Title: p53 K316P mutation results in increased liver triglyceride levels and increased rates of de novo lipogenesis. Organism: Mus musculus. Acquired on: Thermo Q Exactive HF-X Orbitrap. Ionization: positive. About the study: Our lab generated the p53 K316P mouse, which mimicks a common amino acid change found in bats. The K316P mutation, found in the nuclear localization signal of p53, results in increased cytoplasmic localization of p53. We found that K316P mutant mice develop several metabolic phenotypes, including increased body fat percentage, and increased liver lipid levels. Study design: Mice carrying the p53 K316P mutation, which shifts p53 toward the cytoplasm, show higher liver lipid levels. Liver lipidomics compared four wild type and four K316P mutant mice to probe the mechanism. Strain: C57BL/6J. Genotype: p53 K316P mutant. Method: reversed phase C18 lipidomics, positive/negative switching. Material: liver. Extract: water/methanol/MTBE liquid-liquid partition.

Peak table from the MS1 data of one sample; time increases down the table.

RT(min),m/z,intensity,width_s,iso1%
9.24,1478.0209,1.6e7,7,96
9.24,790.5353,1.5e7,8,54
9.24,1528.0367,1.4e7,7,109
9.24,1496.0661,1.3e7,8,85
9.24,1524.1049,1.2e7,5,84
9.24,816.5906,9.6e6,7,42
9.24,635.5039,8.2e6,7,45
9.24,855.5702,5.8e6,12,-
9.24,1568.0571,5.7e6,5,121
9.24,1532.0718,5.5e6,8,86
9.24,711.5400,3.9e6,5,-
9.24,1470.0530,3.2e6,5,-
9.24,1625.0665,2.7e6,7,-
9.24,650.5217,2.5e6,7,-
9.24,870.5392,2.5e6,7,-
9.26,858.6004,2.7e7,9,48
9.26,1576.1369,2.2e7,8,80
9.26,718.5375,2.2e7,7,37
9.26,776.5218,1.7e7,7,56
9.26,810.5270,1.2e7,9,44
9.26,736.4882,7.4e6,5,48
9.26,1558.0863,4.3e6,5,78
9.26,1549.0213,3.0e6,5,-
9.26,337.2733,3.0e6,8,-
9.29,1521.0716,1.3e7,17,54
9.29,1502.0212,1.0e7,7,97
9.29,760.4888,9.2e6,5,-
9.29,816.5503,8.7e6,8,53
9.29,1452.0057,4.9e6,5,103
9.29,1091.7654,3.4e6,17,-
9.31,821.5872,5.8e6,5,-
9.31,1495.0538,5.5e6,4,-
9.31,313.2735,4.1e6,8,-
9.31,279.0931,2.6e6,13,-
9.33,1601.1386,1.4e7,5,-
9.33,339.2892,1.3e7,7,-
9.33,1545.0732,1.1e7,5,-
9.33,1573.1063,6.8e6,4,-
9.35,1500.1006,6.3e6,4,-
9.35,845.5290,5.9e6,5,-
9.37,741.5272,1.6e7,14,-
9.37,1553.1271,7.9e6,13,-
9.40,812.5292,4.9e6,17,-
9.42,218.6936,1.6e7,13,-
9.42,806.9858,1.1e7,14,-
9.46,1639.5904,1.2e7,5,120
9.46,1623.1155,9.0e6,9,109
9.46,1587.1180,7.4e6,8,-
9.48,1660.1299,1.6e7,5,110
9.48,1636.6250,1.2e7,7,192
9.48,1652.1017,1.1e7,5,154
9.48,1650.1345,8.9e6,5,-
9.48,613.5193,4.4e6,12,-
9.50,780.5528,2.6e7,10,-
9.50,1634.1142,2.5e7,8,112
9.50,870.5403,1.5e7,6,59
9.50,611.5029,1.4e7,5,-
9.50,769.4765,1.3e7,5,-
9.50,1690.1824,1.2e7,5,-
9.50,742.5301,5.2e6,6,-
9.50,1610.1141,5.0e6,6,131
9.50,369.3516,3.6e6,6,-
9.53,814.5357,2.7e7,5,50
9.53,752.5211,1.9e7,6,-
9.53,1626.1444,1.5e7,6,57
9.53,880.5819,1.3e7,5,-
9.53,810.5284,9.4e6,6,-
9.53,884.6180,8.7e6,6,-
9.53,368.4248,7.1e6,5,-
9.53,602.5228,6.0e6,6,-
9.53,1090.7613,4.0e6,6,-
9.55,836.6027,2.2e7,12,-
9.55,778.5373,1.6e7,8,52
9.55,776.5805,1.0e7,5,-
9.55,627.5332,7.1e6,18,-
9.55,1622.1144,6.7e6,8,-
9.55,574.4921,5.8e6,6,-
9.55,1585.1035,5.6e6,5,-
9.55,243.2875,3.7e6,6,-
9.57,1596.1010,2.8e7,5,88
9.57,1538.1187,1.0e7,9,107
9.57,1505.0411,7.6e6,6,-
9.57,826.5944,5.3e6,5,-
9.57,715.5098,5.1e6,8,-
9.57,730.5368,4.5e6,5,-
9.59,354.2790,1.2e7,6,-
9.61,1488.1005,3.3e7,5,83
9.65,218.6907,1.5e7,22,-
9.65,1496.0701,1.2e7,9,99
9.65,787.5821,5.9e6,8,-
9.68,1580.0687,1.4e7,9,93
9.72,804.5521,2.6e7,18,-
9.74,1642.1764,1.7e7,4,116
9.78,780.5515,3.1e7,10,47
9.78,1538.1144,9.1e6,13,110
9.78,496.3393,7.9e6,20,-
9.80,1578.1489,1.7e7,9,109
9.80,218.6866,1.0e7,15,-
9.80,341.3049,7.6e6,9,-
9.80,226.1200,3.7e6,11,-
